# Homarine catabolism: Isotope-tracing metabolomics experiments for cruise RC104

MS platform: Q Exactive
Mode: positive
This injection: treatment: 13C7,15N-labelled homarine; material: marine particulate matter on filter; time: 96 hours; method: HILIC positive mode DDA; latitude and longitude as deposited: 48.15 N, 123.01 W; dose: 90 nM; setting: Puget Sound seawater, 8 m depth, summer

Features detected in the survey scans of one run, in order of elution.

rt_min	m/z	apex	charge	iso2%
15.06	214.1095	9.8e3	-	-
15.06	294.6637	9.8e3	-	-
15.06	83.0656	9.1e3	-	-
15.06	74.1011	8.8e3	-	-
15.06	72.0853	7.9e3	-	-
15.08	442.8827	1.6e4	-	-
15.08	274.9316	9.2e3	-	-
15.08	327.9929	8.8e3	-	-
15.08	401.8684	7.8e3	-	-
15.10	195.0248	3.6e4	-	-
15.10	384.9336	3.5e4	-	-
15.10	137.0455	1.2e4	-	-
15.10	122.6879	9.7e3	-	-
15.10	123.3942	8.7e3	-	-
15.10	398.9100	8.2e3	-	-
15.13	322.9459	2.8e4	-	-
15.13	350.9641	1.5e4	-	-
15.13	379.9372	1.4e4	-	-
15.13	297.8969	1.1e4	-	-
15.13	153.0504	9.9e3	-	-
15.15	364.9443	1.8e4	-	-
15.15	458.8597	9.9e3	-	-
15.15	304.9769	8.9e3	-	-
15.15	426.0203	8.5e3	-	-
15.17	484.8809	9.8e3	-	-
15.20	132.1018	6.0e4	-	-
15.20	129.0658	5.5e4	-	-
15.20	299.9806	3.3e4	-	-
15.20	156.9904	3.1e4	-	-
15.20	182.0330	2.6e4	-	-
15.20	142.9384	2.3e4	-	-
15.20	184.0298	2.2e4	-	-
15.20	281.9194	1.4e4	-	-
15.20	141.0062	1.3e4	-	-
15.20	117.1136	1.1e4	-	-
15.20	99.0920	8.5e3	-	-
15.20	139.9877	8.3e3	-	-
15.24	242.9767	1.7e4	-	-
15.27	406.9155	1.2e4	-	-
15.27	473.9630	9.7e3	-	-
15.27	344.9152	8.0e3	-	-
15.27	303.9013	7.9e3	-	-
15.29	95.0495	4.5e4	-	-
15.29	106.0528	9.9e3	-	-
15.31	348.9667	3.9e4	-	-
15.31	123.0488	2.8e4	-	-
15.31	240.9562	2.7e4	-	-
15.31	468.9035	1.1e4	-	-
15.31	341.9935	8.1e3	-	-
15.31	260.9873	7.9e3	-	-
15.34	225.9794	1.4e4	-	-
15.34	168.0500	9.1e3	-	-
15.36	285.0039	1.0e4	-	-
15.36	224.0363	9.7e3	-	-
15.36	73.0784	8.8e3	-	-
15.43	298.9467	2.4e4	-	-
15.43	75.0940	7.9e3	-	-
15.45	282.9691	3.0e4	-	-
15.45	123.0316	2.4e4	-	-
15.45	219.9895	1.9e4	-	-
15.45	102.5358	1.8e4	-	-
15.48	158.9859	1.2e4	-	-
15.48	349.9676	1.1e4	-	-
15.52	83.0382	1.3e4	-	-
15.52	214.0693	9.7e3	-	-
15.54	241.9426	1.2e4	-	-
15.54	226.9763	1.1e4	-	-
15.54	343.9704	9.5e3	-	-
15.57	95.0495	5.6e4	-	-
15.57	258.9542	2.9e4	-	-
15.57	140.0816	8.0e3	-	-
15.59	83.0657	7.9e3	-	-
15.61	140.9969	5.8e4	-	-
15.61	139.0280	8.4e3	-	-
15.63	186.0357	9.8e3	-	-
15.63	256.1231	9.3e3	-	-
15.66	223.9447	2.0e4	-	-
15.73	105.0742	9.0e3	-	-
15.75	123.0654	7.8e3	-	-
15.78	203.1500	2.2e4	-	-
15.78	187.1261	9.3e3	-	-
15.78	141.0060	8.5e3	-	-
15.78	448.9140	8.3e3	-	-
15.80	142.0478	1.1e4	-	-
15.80	142.1225	7.9e3	-	-
15.82	272.1422	2.2e4	-	-
15.82	257.9202	1.6e4	-	-
15.82	281.9350	1.3e4	-	-
15.82	217.0067	9.4e3	-	-
15.82	101.0348	9.2e3	-	-
15.82	109.0762	8.4e3	-	-
15.85	239.9222	8.4e3	-	-
15.90	122.6879	9.3e3	-	-
15.90	123.3942	8.3e3	-	-
15.90	123.0654	8.0e3	-	-
15.90	150.0265	7.9e3	-	-
15.92	283.9698	9.6e3	-	-
15.92	300.9734	9.6e3	-	-
15.92	160.0226	9.1e3	-	-
15.92	180.1089	8.3e3	-	-
15.94	101.0793	8.0e3	-	-
15.96	306.6888	8.4e3	-	-
15.98	73.0784	8.7e3	-	-
16.03	284.9665	1.1e4	-	-
16.08	142.0032	9.1e3	-	-
16.08	203.9553	8.8e3	-	-
16.10	234.1849	9.0e3	-	-
16.13	343.9704	9.3e3	-	-
16.15	357.9709	1.2e4	-	-
16.15	193.1333	8.0e3	-	-
16.22	384.4021	9.7e3	-	-
16.24	201.9724	1.2e4	-	-
16.24	89.0601	8.2e3	-	-
16.29	103.0868	1.4e4	-	-
16.29	115.0948	7.9e3	-	-
16.31	125.0469	8.5e3	-	-
16.31	290.2683	8.0e3	-	-
16.33	182.0336	1.1e4	-	-
16.33	204.0072	1.0e4	-	-
16.35	106.0378	8.7e3	-	-
16.38	390.9389	8.1e3	-	-
16.40	256.1651	1.6e4	-	-
16.43	204.9945	9.7e3	-	-
16.45	215.0889	2.2e4	-	-
16.45	128.0706	8.7e3	-	-
16.50	512.8942	8.3e3	-	-
16.54	88.1125	9.8e3	-	-
16.54	123.0550	8.7e3	-	-
16.54	160.0122	8.3e3	-	-
16.57	73.0784	8.1e3	-	-
16.59	189.1595	3.4e4	-	-
16.62	83.5363	1.1e4	-	-
16.64	203.0063	6.1e4	-	-
16.64	112.0996	7.8e3	-	-
16.69	133.0970	5.5e4	-	-
16.71	116.0707	4.0e4	-	-
16.71	141.0059	7.9e3	-	-
16.76	159.1126	1.2e4	-	-
16.76	129.0658	1.1e4	-	-
16.78	115.0867	1.1e4	-	-
16.81	352.9795	8.9e3	-	-
16.81	187.1261	8.9e3	-	-
16.81	88.0888	7.8e3	-	-
16.81	123.0653	7.8e3	-	-
16.83	348.9762	1.0e4	-	-
16.86	220.6466	1.6e4	-	-
16.86	99.9709	1.0e4	-	-
16.88	95.0859	8.5e3	-	-
16.90	122.6879	1.0e4	-	-
16.90	222.0237	8.1e3	-	-
16.94	126.0348	1.0e4	-	-
16.94	361.9186	8.0e3	-	-
16.97	218.9839	2.4e4	-	-
16.99	95.0494	6.5e4	-	-
17.02	205.0040	9.7e3	-	-
17.02	186.0357	7.8e3	-	-
17.04	165.0637	3.5e4	-	-
17.04	217.9498	1.2e4	-	-
17.04	397.9703	8.5e3	-	-
17.07	398.9668	7.8e3	-	-
17.07	229.1988	7.8e3	-	-
17.09	98.9886	9.3e3	-	-
17.09	375.1155	8.1e3	-	-
17.13	178.1224	8.1e3	-	-
17.15	165.0636	3.1e4	-	-
17.23	157.9792	2.2e4	-	-
17.25	106.0527	8.1e3	-	-
17.27	142.0477	1.1e4	-	-
17.27	436.3413	1.0e4	-	-
17.27	384.4022	8.7e3	-	-
17.29	188.9231	9.1e3	-	-
17.29	88.0885	8.9e3	-	-
17.29	259.9627	8.3e3	-	-
17.29	106.0378	7.9e3	-	-
17.32	84.0118	3.8e4	-	-
17.32	156.0765	8.3e3	-	-
17.37	352.2588	1.0e4	-	-
17.37	117.1136	9.7e3	-	-
17.37	303.9585	8.9e3	-	-
17.37	352.9796	8.1e3	-	-
17.37	87.0558	7.8e3	-	-
17.39	397.9703	9.0e3	-	-
17.39	180.1088	8.6e3	-	-
17.39	361.9188	8.5e3	-	-
17.39	91.5428	7.7e3	-	-
17.41	140.9969	6.0e4	-	-
17.41	159.0154	1.0e4	-	-
17.41	123.0550	8.7e3	-	-
17.43	165.0638	3.7e4	-	-
17.43	215.0890	2.8e4	-	-
17.43	289.9578	8.4e3	-	-
17.46	244.9341	8.0e3	-	-
17.46	140.0166	7.7e3	-	-
17.50	132.9658	1.1e4	-	-
17.50	123.0151	8.1e3	-	-
17.52	523.8949	8.8e3	-	-
17.57	375.1155	8.8e3	-	-
17.60	254.9985	9.5e3	-	-
17.62	182.0318	6.7e4	-	-
17.62	123.3941	9.0e3	-	-
17.62	226.1798	7.8e3	-	-
17.64	178.1224	8.2e3	-	-
17.67	195.9741	5.9e4	-	-
17.67	276.9742	1.1e4	-	-
17.67	202.9213	7.8e3	-	-
17.72	358.2006	1.0e4	-	-
17.72	180.0727	9.1e3	-	-
17.74	222.0570	9.6e3	-	-
17.74	345.9153	9.3e3	-	-
17.74	224.9870	8.5e3	-	-
17.79	115.0601	8.7e3	-	-
17.79	221.9865	8.0e3	-	-
17.81	122.6879	9.5e3	-	-
17.83	147.0075	8.2e3	-	-
17.83	498.9138	8.0e3	-	-
17.85	195.9741	6.0e4	-	-
17.85	239.9637	2.2e4	-	-
17.88	142.0025	8.4e3	-	-
17.88	226.1587	8.3e3	-	-
17.88	73.0784	7.9e3	-	-
17.92	156.9824	2.4e4	-	-
17.92	188.9231	1.1e4	-	-
17.92	167.0430	1.0e4	-	-
17.92	91.5428	9.6e3	-	-
17.92	319.1142	8.8e3	-	-
17.92	103.0869	8.5e3	-	-
17.92	252.1438	8.4e3	-	-
17.95	244.9342	9.6e3	-	-
17.95	99.9709	8.8e3	-	-
17.95	186.0357	8.3e3	-	-
17.95	397.9703	7.8e3	-	-
17.97	290.2684	9.4e3	-	-
18.02	198.0090	3.5e4	-	-
18.04	194.0843	5.5e4	-	-
18.04	83.5363	1.2e4	-	-
18.06	406.9166	8.1e3	-	-
18.06	83.0176	8.0e3	-	-
18.09	138.0273	2.2e4	-	-
18.09	179.0537	1.7e4	-	-
18.09	327.9432	8.8e3	-	-
18.09	123.3941	8.1e3	-	-
18.09	330.9748	7.8e3	-	-
18.11	142.0478	1.1e4	-	-
18.11	120.0236	8.8e3	-	-
18.13	109.0762	7.7e3	-	-
18.16	542.9395	8.2e3	-	-
18.18	73.5323	3.4e4	-	-
18.18	187.1262	9.0e3	-	-
18.18	123.0552	8.3e3	-	-
18.18	497.9173	8.1e3	-	-
18.21	439.9935	8.1e3	-	-
18.23	222.0571	9.9e3	-	-
18.23	138.0548	9.6e3	-	-
18.23	178.0823	9.1e3	-	-
18.23	161.9986	8.2e3	-	-
18.25	234.1849	9.3e3	-	-
18.25	244.0328	9.0e3	-	-
18.25	179.0635	8.7e3	-	-
18.28	123.0316	2.4e4	-	-
18.28	154.0048	1.1e4	-	-
18.28	72.0774	8.7e3	-	-
18.33	212.9856	3.3e4	-	-
18.35	345.9154	7.9e3	-	-
18.37	144.1017	8.2e3	-	-
18.37	286.9851	8.2e3	-	-
18.40	164.0532	1.4e4	-	-
18.42	164.0800	1.3e4	-	-
18.42	368.9572	9.5e3	-	-
18.44	397.9703	9.4e3	-	-
18.44	129.1022	9.3e3	-	-
18.44	184.0749	8.7e3	-	-
18.46	256.2631	8.7e3	-	-
18.49	114.1045	1.3e4	-	-
18.49	222.1121	8.4e3	-	-
18.51	204.0072	1.0e4	-	-
18.51	74.1010	9.7e3	-	-
18.51	83.0656	9.0e3	-	-
18.54	115.0948	8.0e3	-	-
18.54	125.0468	8.0e3	-	-
18.56	156.9824	1.8e4	-	-
18.56	203.9554	1.4e4	-	-
18.56	210.1085	1.2e4	-	-
18.56	115.0601	1.0e4	-	-
18.56	179.0101	9.4e3	-	-
18.56	209.0745	8.3e3	-	-
18.56	229.0719	8.2e3	-	-
18.58	180.1089	8.7e3	-	-
18.60	165.0638	4.2e4	-	-
18.60	137.9801	1.3e4	-	-
18.60	327.9434	8.5e3	-	-
18.60	178.1224	8.2e3	-	-
18.62	99.0920	1.4e4	-	-
18.62	418.9512	9.2e3	-	-
18.65	251.1349	1.0e4	-	-
18.65	88.0882	8.5e3	-	-
18.67	128.0706	3.0e4	-	-
18.67	123.0314	2.5e4	-	-
18.67	81.5210	1.4e4	-	-
18.67	173.1283	1.3e4	-	-
18.67	148.1159	1.2e4	-	-
18.70	142.0478	1.2e4	-	-
18.70	91.0546	1.2e4	-	-
18.70	139.0073	1.0e4	-	-
18.72	191.1024	1.1e4	-	-
18.72	83.5363	1.0e4	-	-
18.72	301.9514	9.2e3	-	-
18.72	222.9523	8.3e3	-	-
18.72	118.1227	8.1e3	-	-
18.77	165.0639	4.0e4	-	-
18.77	123.0488	3.0e4	-	-
18.77	72.0852	9.6e3	-	-
18.77	117.1023	9.2e3	-	-
18.77	95.0859	8.9e3	-	-
18.79	74.1011	9.9e3	-	-
18.79	137.0558	9.1e3	-	-
18.79	73.0777	8.2e3	-	-
18.81	185.0257	1.1e4	-	-
18.81	201.0010	9.8e3	-	-
18.81	103.0868	8.9e3	-	-
18.81	117.0660	8.3e3	-	-
18.81	110.0602	8.0e3	-	-
18.83	260.9968	1.4e4	-	-
18.83	214.0695	1.2e4	-	-
18.83	166.0732	1.1e4	-	-
18.85	136.9497	7.8e3	-	-
18.90	83.0380	1.4e4	-	-
18.90	276.9743	8.4e3	-	-
18.93	468.9044	8.7e3	-	-
18.95	242.9954	9.7e3	-	-
18.95	497.9178	8.0e3	-	-
18.95	244.9342	7.9e3	-	-
18.99	215.0889	2.3e4	-	-
18.99	139.0280	1.2e4	-	-
18.99	99.9709	8.2e3	-	-
19.01	224.0364	9.8e3	-	-
19.01	542.9396	8.5e3	-	-
19.04	75.0558	5.6e4	-	-
19.04	87.0558	7.7e3	-	-
19.06	148.1119	1.5e4	-	-
19.06	142.1225	8.3e3	-	-
19.13	303.9585	1.3e4	-	-
19.13	225.9838	9.2e3	-	-
19.13	103.0869	9.1e3	-	-
19.13	205.0040	8.6e3	-	-
19.13	398.9668	8.4e3	-	-
19.16	195.9742	6.2e4	-	-
19.18	122.6880	1.0e4	-	-
19.18	123.3942	1.0e4	-	-
19.18	392.2868	9.4e3	-	-
19.18	114.1043	9.2e3	-	-
19.18	187.1261	8.4e3	-	-
19.23	123.0552	8.7e3	-	-
19.23	286.9850	8.6e3	-	-
19.25	200.0340	8.2e3	-	-
19.27	184.0743	9.3e3	-	-
19.27	220.9897	9.2e3	-	-
19.27	162.1275	8.9e3	-	-
19.27	122.9698	8.5e3	-	-
19.27	240.9853	8.2e3	-	-
19.32	71.0691	1.6e4	-	-
19.32	159.0613	1.1e4	-	-
19.32	153.0504	9.8e3	-	-
19.32	172.1159	8.5e3	-	-
19.34	114.1043	8.5e3	-	-
19.37	105.0742	7.8e3	-	-
19.37	122.9697	7.8e3	-	-
19.39	141.0219	8.9e3	-	-
19.39	497.9178	8.7e3	-	-
19.41	202.9213	9.8e3	-	-
19.41	88.1125	9.4e3	-	-
19.44	157.1446	1.1e4	-	-
19.44	319.1141	9.3e3	-	-
19.46	196.9750	9.8e3	-	-
19.48	219.1085	1.8e4	-	-
19.48	158.0922	9.6e3	-	-
19.48	184.0747	9.2e3	-	-
19.50	201.1343	2.7e4	-	-
19.50	88.0888	9.0e3	-	-
19.50	158.9859	7.8e3	-	-
19.53	176.1158	3.2e4	-	-
19.57	130.0974	5.9e4	-	-
19.57	167.0612	9.2e3	-	-
19.57	179.0101	7.7e3	-	-
19.59	112.0871	2.1e4	-	-
19.59	114.1040	1.2e4	-	-
19.59	273.9392	8.0e3	-	-
19.62	115.0588	1.2e4	-	-
19.62	256.2630	9.6e3	-	-
19.62	327.9433	8.4e3	-	-
19.64	165.0638	4.1e4	-	-
19.64	238.1145	2.2e4	-	-
19.64	179.0636	8.1e3	-	-
19.66	178.1588	2.8e4	-	-
19.66	129.1134	2.7e4	-	-
19.66	362.9268	1.0e4	-	-
19.69	173.1031	1.1e4	-	-
19.71	138.9687	2.4e4	-	-
19.71	91.5427	9.1e3	-	-
19.71	136.9497	8.8e3	-	-
19.74	142.0478	1.1e4	-	-
